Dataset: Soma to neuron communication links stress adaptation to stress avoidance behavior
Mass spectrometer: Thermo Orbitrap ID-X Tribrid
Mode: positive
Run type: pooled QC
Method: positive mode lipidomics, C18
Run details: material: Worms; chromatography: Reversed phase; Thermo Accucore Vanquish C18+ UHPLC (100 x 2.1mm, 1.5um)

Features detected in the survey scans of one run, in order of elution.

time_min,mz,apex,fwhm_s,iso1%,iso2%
4.07,568.3625,2.5e5,9,-,-
4.07,347.2945,2.2e5,6,-,-
4.09,448.3632,1.4e6,8,26,-
4.09,951.1290,1.3e6,15,92,-
4.09,852.5382,1.3e6,29,52,-
4.09,453.3185,1.3e6,8,26,-
4.09,726.4703,1.2e6,9,38,-
4.09,331.2056,9.8e5,8,-,-
4.09,634.4220,8.9e5,14,95,-
4.09,441.3210,6.4e5,8,-,-
4.09,814.5230,5.8e5,21,50,-
4.09,496.4207,5.7e5,15,32,-
4.09,353.3414,5.0e5,52,-,-
4.09,830.5181,4.8e5,43,43,-
4.09,476.0680,4.5e5,15,37,-
4.09,384.3472,3.5e5,9,-,-
4.09,476.3195,3.5e5,11,-,-
4.09,381.2996,3.3e5,8,-,-
4.09,544.3845,3.1e5,6,-,-
4.09,440.4098,2.3e5,11,-,-
4.09,560.4155,1.8e5,8,-,-
4.09,574.4314,1.6e5,6,-,-
4.12,559.3952,1.5e6,8,36,-
4.12,578.0393,1.3e6,15,97,-
4.12,413.3261,1.0e6,8,-,-
4.12,588.4470,9.0e5,9,31,-
4.12,501.3422,8.1e5,8,23,-
4.12,431.3366,7.1e5,8,-,-
4.12,1069.6815,6.4e5,8,59,35
4.12,476.3945,4.9e5,8,-,-
4.12,454.3298,4.8e5,6,-,-
4.12,535.3443,4.6e5,8,-,-
4.12,504.3061,4.1e5,6,-,-
4.12,816.5389,3.1e5,27,56,-
4.12,602.4627,2.7e5,8,-,-
4.12,434.0322,2.6e5,12,-,-
4.12,347.2262,1.6e5,17,-,-
4.14,700.4548,1.3e6,9,43,-
4.14,676.4546,8.8e5,12,37,-
4.14,452.3945,4.8e5,11,-,-
4.14,442.3891,2.3e5,15,-,-
4.14,770.4963,1.8e5,26,-,-
4.14,434.2831,1.8e5,11,-,-
4.14,367.2268,1.7e5,6,-,-
4.17,1133.7209,6.0e5,6,64,-
4.17,508.3393,5.4e5,6,-,-
4.17,728.4864,5.0e5,11,39,-
4.17,567.3639,4.5e5,8,73,-
4.17,457.3499,1.7e5,6,-,-
4.17,411.3581,1.6e5,6,-,-
4.19,840.5168,1.5e6,9,50,-
4.19,900.5342,1.1e6,8,51,-
4.19,509.3442,4.1e5,8,-,-
4.19,450.7709,3.6e5,8,-,-
4.19,880.5086,2.3e5,9,64,-
4.19,720.4463,2.3e5,17,90,-
4.19,738.4705,2.2e5,9,52,-
4.19,616.3664,1.7e5,6,-,-
4.22,846.5493,4.8e5,26,51,-
4.22,860.5648,3.0e5,14,42,-
4.22,408.3683,2.6e5,9,-,-
4.22,504.3896,2.4e5,9,-,-
4.22,388.3421,2.4e5,6,-,-
4.22,1080.1661,2.4e5,12,126,-
4.22,391.3419,1.6e5,6,-,-
4.24,478.3290,2.4e5,11,-,-
4.24,433.7814,2.1e5,14,-,-
4.24,862.5059,1.7e5,84,-,-
4.27,521.6572,9.0e5,6,67,-
4.27,702.4705,3.6e5,11,32,-
4.27,804.5382,1.8e5,18,50,-
4.27,395.3516,1.8e5,14,-,-
4.27,415.3206,1.8e5,6,-,-
4.27,606.4122,1.5e5,6,-,-
4.30,480.3448,1.7e6,8,26,-
4.30,606.3763,5.1e5,8,-,-
4.30,538.3867,4.4e5,8,26,-
4.30,1030.6593,2.2e5,15,-,-
4.30,758.4969,1.9e5,36,-,-
4.30,939.0779,1.8e5,12,-,-
4.32,834.5280,7.7e5,26,58,-
4.32,816.5177,3.7e5,11,50,-
4.32,690.4703,2.0e5,12,-,-
4.32,792.5381,2.0e5,18,51,-
4.32,718.4653,1.6e5,17,-,-
4.32,564.6148,1.6e5,6,-,-
4.32,658.4079,1.6e5,29,-,-
4.35,796.5121,5.9e5,18,53,-
4.35,830.5546,4.5e5,21,55,-
4.35,398.3993,3.8e5,6,-,-
4.35,1128.2229,3.2e5,8,68,-
4.35,752.1496,3.1e5,6,138,-
4.35,842.5544,2.9e5,26,-,-
4.35,995.5923,2.5e5,8,101,-
4.35,598.4889,2.3e5,6,-,-
4.35,688.4551,2.0e5,6,-,-
4.37,840.5385,4.0e5,50,60,-
4.37,340.3938,3.4e5,9,-,-
4.37,608.3923,2.8e5,8,-,-
4.37,1030.1577,2.1e5,20,61,-
4.37,664.4550,1.6e5,9,-,-
4.40,399.3104,1.2e6,6,29,-
4.40,444.3683,5.7e5,6,-,-
4.40,654.3321,3.4e5,8,-,-
4.40,431.3841,2.3e5,44,-,-
4.40,421.2924,1.9e5,8,-,-
4.40,776.5437,1.8e5,18,-,-
4.40,486.4153,1.7e5,8,-,-
4.40,287.1853,1.7e5,9,-,-
4.40,661.4152,1.5e5,6,-,-
4.42,510.3917,3.5e5,6,-,-
4.42,822.5284,3.4e5,34,53,-
4.42,814.5592,3.2e5,20,-,-
4.42,554.4627,3.2e5,6,-,-
4.42,945.5846,1.9e5,14,121,-
4.45,355.2268,3.7e5,6,-,-
4.45,874.5801,2.9e5,17,64,-
4.45,468.4046,1.7e5,6,-,-
4.47,760.5123,1.5e5,49,-,-
4.50,836.5432,1.7e6,29,54,-
4.50,766.5015,6.3e5,9,37,-
4.50,488.3111,4.6e5,6,-,-
4.50,510.4363,3.1e5,6,-,-
4.52,860.5430,1.0e6,23,60,-
4.52,646.4071,2.9e5,6,-,-
4.55,740.4857,4.5e5,8,48,-
4.55,784.5122,3.2e5,18,53,-
4.55,803.5630,2.6e5,23,-,-
4.57,496.3396,8.9e5,8,28,-
4.57,490.3267,4.7e5,6,-,-
4.57,856.5688,3.9e5,49,64,-
4.57,340.3573,3.1e5,6,-,-
4.57,395.3882,2.7e5,52,-,-
4.57,754.5013,1.6e5,27,-,-
4.57,326.3052,1.5e5,6,-,-
4.60,399.3103,1.0e6,8,29,-
4.60,842.5323,1.0e6,33,58,-
4.60,728.8142,5.6e5,12,121,-
4.60,1092.7181,4.9e5,14,144,-
4.60,444.3683,4.7e5,8,-,-
4.60,676.9332,3.8e5,9,94,-
4.60,547.1133,3.7e5,17,-,-
4.60,546.8625,3.2e5,9,64,-
4.60,466.4098,2.7e5,6,-,-
4.60,421.2924,2.7e5,6,-,-
4.60,1352.8598,2.2e5,9,81,64
4.60,416.3369,1.6e5,6,-,-
4.60,792.5183,1.5e5,26,-,-
4.62,672.4324,1.1e6,8,96,-
4.62,854.5539,8.2e5,49,51,-
4.62,818.5542,7.7e5,18,52,-
4.62,810.5276,4.3e5,32,50,-
4.62,774.5276,4.2e5,33,-,-
4.62,504.8266,4.1e5,6,-,-
4.62,564.4019,3.4e5,8,-,-
4.62,504.5759,2.7e5,11,88,-
4.62,1010.1507,2.0e5,6,-,-
4.65,519.3709,7.3e5,8,34,-
4.65,532.3662,2.6e5,8,-,-
4.65,742.5023,2.3e5,15,-,-
4.65,491.3399,2.1e5,6,-,-
4.65,768.5169,1.7e5,58,-,-
4.68,474.3135,9.9e5,8,34,-
4.68,561.4179,4.0e5,8,-,-
4.68,385.2372,2.8e5,6,-,-
4.68,367.2266,1.7e5,8,-,-
4.68,886.5790,1.6e5,46,-,-
4.70,902.3941,1.2e6,8,63,16
4.70,812.5435,6.8e5,30,50,-
4.70,885.3669,4.2e5,8,44,-
4.70,930.4254,3.7e5,6,51,-
4.70,628.1947,3.4e5,8,51,-
4.73,802.5593,5.6e5,21,-,-
4.73,456.4046,2.6e5,11,-,-
4.75,775.5312,2.2e5,23,-,-
4.75,756.5173,1.7e5,36,59,-
4.78,1008.1445,1.4e6,8,-,-
4.78,1009.6491,6.3e5,6,-,-
4.78,673.4354,3.6e5,8,-,-
4.78,786.5280,2.8e5,56,-,-
4.78,504.8267,2.6e5,6,-,-
4.78,846.8764,1.9e5,8,87,-
4.80,818.5328,1.1e6,14,52,-
4.80,616.0498,9.7e5,8,85,-
4.80,780.5170,7.1e5,12,52,-
4.80,298.3103,5.8e5,6,-,-
4.80,782.5327,3.4e5,14,-,-
4.80,457.2866,3.3e5,6,-,-
4.80,1222.2565,1.8e5,18,-,-
4.83,798.5278,1.2e6,14,46,-
4.83,800.5436,9.4e5,40,55,-
4.83,816.5746,6.0e5,21,48,-
4.83,676.9333,5.4e5,8,64,-
4.83,840.5161,4.4e5,14,50,-
4.83,1353.8627,2.8e5,8,-,-
4.83,1137.1812,2.6e5,8,91,-
4.83,758.4567,1.6e5,6,133,-
4.83,843.5580,1.5e5,58,84,-
4.85,708.9528,3.8e5,8,92,-
4.85,295.1151,2.8e5,15,-,-
4.85,762.5278,2.0e5,15,68,-
4.85,381.1882,1.9e5,26,-,-
4.85,454.2645,1.9e5,78,-,-
4.85,1171.7466,1.7e5,17,97,-
4.85,439.2299,1.6e5,30,-,-
4.85,429.2398,1.5e5,49,-,-
4.88,832.5696,8.8e5,15,51,13
4.88,1183.7123,8.0e5,8,61,51
4.88,592.3596,6.5e5,8,104,-
4.88,380.2278,4.6e5,164,-,-
4.88,385.1832,4.1e5,14,-,-
4.88,306.1911,3.7e5,163,-,-
4.88,348.2016,3.4e5,175,-,-
4.88,449.3373,3.3e5,15,27,-
4.88,329.1569,3.2e5,20,-,-
4.88,357.1519,2.7e5,8,-,-
4.88,820.5118,2.7e5,9,48,-
4.88,353.1570,2.3e5,14,-,-
4.88,367.1726,2.3e5,17,-,-
4.88,399.1988,2.0e5,15,-,-
4.88,323.1463,2.0e5,27,-,-
4.88,345.1518,1.9e5,15,-,-
4.88,297.2787,1.9e5,6,-,-
4.88,443.2250,1.9e5,21,-,-
4.88,427.2299,1.8e5,43,-,-
4.88,433.2543,1.8e5,14,-,-
4.88,410.2384,1.8e5,82,-,-
4.88,369.1519,1.6e5,15,-,-
4.88,304.2118,1.6e5,166,-,-
4.88,430.2434,1.5e5,163,-,-
4.90,521.2905,9.1e5,8,34,62
4.90,339.1413,2.7e5,23,-,-
4.90,383.1675,2.5e5,32,-,-
4.90,441.2093,2.0e5,21,-,-
4.90,425.2144,2.0e5,18,-,-
4.90,369.1883,1.9e5,20,-,-
4.90,459.2200,1.8e5,17,-,-
4.90,297.1305,1.7e5,14,-,-
4.90,352.1966,1.6e5,68,-,-
4.90,396.2227,1.6e5,292,-,-
4.90,383.2042,1.6e5,18,-,-
4.90,419.1887,1.6e5,9,-,-
4.93,379.3181,1.6e6,9,24,-
4.93,339.3257,4.9e5,8,-,-
4.93,297.3151,4.9e5,8,-,-
4.93,552.4023,3.7e5,8,-,-
4.93,413.3048,3.6e5,6,-,-
4.93,455.3342,2.7e5,8,-,-
4.93,492.2802,2.2e5,192,-,-
4.93,438.2696,2.1e5,161,-,-
4.93,311.1462,1.8e5,134,-,-
4.93,319.1945,1.6e5,175,-,-
4.95,279.3045,1.1e6,8,20,-
4.95,357.3362,9.5e5,8,-,-
4.95,402.3940,9.5e5,8,34,-
4.95,432.3318,4.4e5,62,-,-
4.95,355.3206,3.8e5,8,-,-
4.95,400.3784,3.6e5,6,-,-
4.95,377.3025,1.9e5,6,-,-
4.95,480.2801,1.7e5,137,-,-
4.95,1087.1737,1.7e5,12,118,-
4.95,415.3416,1.6e5,6,-,-
4.98,295.2994,9.4e5,8,-,-
4.98,862.5588,8.3e5,26,53,-
4.98,360.2320,5.8e5,6,-,-
4.98,845.5518,2.9e5,46,-,-
5.00,284.2947,7.5e5,8,-,-
5.03,480.3446,6.6e5,6,-,-
5.06,412.4147,4.3e5,8,-,-
5.06,790.5229,2.3e5,14,-,-
5.06,770.5327,1.9e5,38,-,-
5.08,352.2329,3.8e5,116,-,-
5.08,529.3440,2.7e5,8,-,-
5.08,458.3263,2.5e5,6,-,-
5.08,789.5468,2.1e5,33,-,-
5.11,399.3256,2.3e5,8,-,-
5.13,510.3552,1.5e6,6,27,-
5.13,814.5591,1.5e6,21,50,-
5.13,482.3604,5.0e5,8,-,-
5.16,806.5333,7.7e5,9,36,-
5.16,788.5435,3.9e5,32,-,-
5.18,824.5434,1.5e6,9,48,-
5.18,776.5434,5.2e5,17,58,-
5.18,617.9079,2.1e5,11,-,-
5.18,617.6571,1.9e5,27,115,-
5.18,721.3560,1.8e5,8,-,-
5.21,744.4320,9.2e5,9,50,17
5.21,716.4007,8.9e5,9,48,13
5.21,766.8246,7.4e5,8,111,-
5.21,1149.7336,5.8e5,8,162,-
5.21,575.6213,3.9e5,8,50,-
5.21,757.4269,3.7e5,9,47,-
5.21,575.8721,3.0e5,9,37,-
5.21,823.2068,2.8e5,11,172,-
5.21,402.2485,2.7e5,260,-,-
5.21,1234.3072,2.6e5,9,105,-
5.21,575.3703,2.5e5,11,45,-
5.21,786.4782,1.6e5,6,-,-
5.23,355.2842,1.2e6,8,22,-
5.23,844.5481,5.0e5,40,-,-
5.23,400.3420,4.5e5,8,-,-
5.23,377.2661,4.4e5,8,-,-
5.23,512.3944,4.0e5,8,-,-
5.23,884.5642,3.9e5,17,64,-
5.23,348.2380,2.8e5,163,-,-
5.23,868.5693,2.5e5,59,58,-
5.26,796.5485,4.2e5,47,-,-
5.26,746.4965,1.7e5,9,-,-
5.28,392.2643,3.2e5,158,-,-
5.28,772.4908,2.8e5,20,55,-
5.28,864.5734,2.4e5,30,53,-
5.28,470.4201,1.7e5,8,-,-
5.31,540.4984,1.7e6,6,34,-
5.31,866.5536,2.6e5,12,62,-
5.31,748.4906,2.4e5,9,37,-
5.31,758.5325,2.4e5,38,-,-
5.33,412.3784,1.1e6,8,-,-
5.33,368.4249,9.6e5,12,31,-
5.33,772.5122,3.0e5,18,-,-
5.33,797.5518,2.5e5,35,-,-
5.38,819.0240,3.6e5,8,56,-
5.38,824.5217,2.6e5,6,47,-
5.38,359.3155,2.5e5,6,-,-
5.41,1151.2384,2.9e5,8,-,-
5.44,783.5363,1.7e5,20,-,-
5.46,279.1590,1.6e6,67,18,-
5.46,478.3889,1.1e6,47,34,-
5.46,1065.1600,6.4e5,9,167,-
5.46,710.4428,5.0e5,8,114,-
5.46,794.5325,3.5e5,14,51,-
5.46,492.4045,3.1e5,46,29,-
5.46,464.3732,2.9e5,24,-,-
5.46,261.1485,2.2e5,49,-,-
5.46,830.5901,2.2e5,9,40,-
5.46,803.5426,2.0e5,17,67,-
5.46,450.3575,1.8e5,62,-,-
5.49,379.2818,1.0e6,8,18,-
5.49,402.3576,6.3e5,8,-,-
5.49,860.5417,5.8e5,9,-,-
5.49,588.4468,5.6e5,8,36,-
5.49,593.4023,2.3e5,8,-,-
5.49,533.0839,1.6e5,8,-,-
5.49,616.4778,1.5e5,6,-,-
5.51,820.5484,1.7e6,12,60,-
5.51,823.5674,5.0e5,11,-,-
5.51,383.3308,2.6e5,11,-,-
5.51,846.5857,2.3e5,15,-,-
5.54,786.5066,5.6e5,9,48,26
5.54,504.3165,1.9e5,161,-,-
5.54,773.5151,1.8e5,18,-,-
5.56,756.5026,2.1e5,6,64,-
5.59,364.2329,5.7e5,160,21,-
5.59,832.5119,5.1e5,6,-,-
5.59,390.2486,4.6e5,166,-,-
5.59,448.2904,4.0e5,160,-,-
5.59,334.2224,3.9e5,161,-,-
5.59,434.2747,2.6e5,163,-,-
5.59,450.3059,1.8e5,140,-,-
5.59,430.2798,1.7e5,157,-,-
5.61,642.4643,6.0e5,6,45,-
5.61,388.3420,3.4e5,11,-,-
5.61,786.5646,3.2e5,12,-,-
5.61,458.4202,2.4e5,8,-,-
5.61,318.2274,1.9e5,120,-,-
5.61,414.3575,1.6e5,12,-,-
5.64,393.2975,1.0e6,8,24,-
5.64,259.1902,6.5e5,8,-,-
5.64,798.5278,5.6e5,14,51,-
5.64,818.5246,3.1e5,9,117,-
5.66,836.5427,6.5e5,12,49,-
5.66,702.2132,2.7e5,6,43,38
5.66,370.3315,2.6e5,8,-,-
5.66,290.1961,2.2e5,163,-,-
5.66,819.8451,1.7e5,11,-,-
5.69,733.9491,4.5e5,9,93,-
5.69,770.4966,1.8e5,6,-,-
5.71,418.2798,2.3e5,193,-,-
5.71,1466.8905,2.2e5,9,80,61
5.71,294.1910,1.9e5,161,-,-
5.71,736.4910,1.7e5,12,-,-
5.74,784.5484,7.7e5,9,48,-
5.74,796.5121,3.3e5,11,48,-
5.74,415.3568,3.1e5,8,-,-
5.74,824.5795,2.2e5,15,57,-
5.74,490.3009,2.1e5,53,-,-
5.74,460.4147,1.9e5,8,-,-
5.74,796.4884,1.8e5,12,64,-
5.74,490.3373,1.6e5,106,-,-
5.76,524.3708,5.8e5,6,34,-
5.76,780.5171,3.5e5,9,44,-
5.79,840.5748,9.3e5,12,46,-
5.79,338.3417,5.5e5,9,-,-
5.79,778.5013,2.4e5,8,50,-
5.82,679.5616,5.1e5,6,47,-
5.82,374.2536,2.6e5,161,-,-
5.82,378.2485,2.1e5,160,-,-
5.82,584.4519,1.7e5,8,-,-
5.84,826.5593,5.3e5,11,52,-
5.84,808.5484,5.2e5,12,50,-
5.84,760.5121,3.3e5,8,38,53
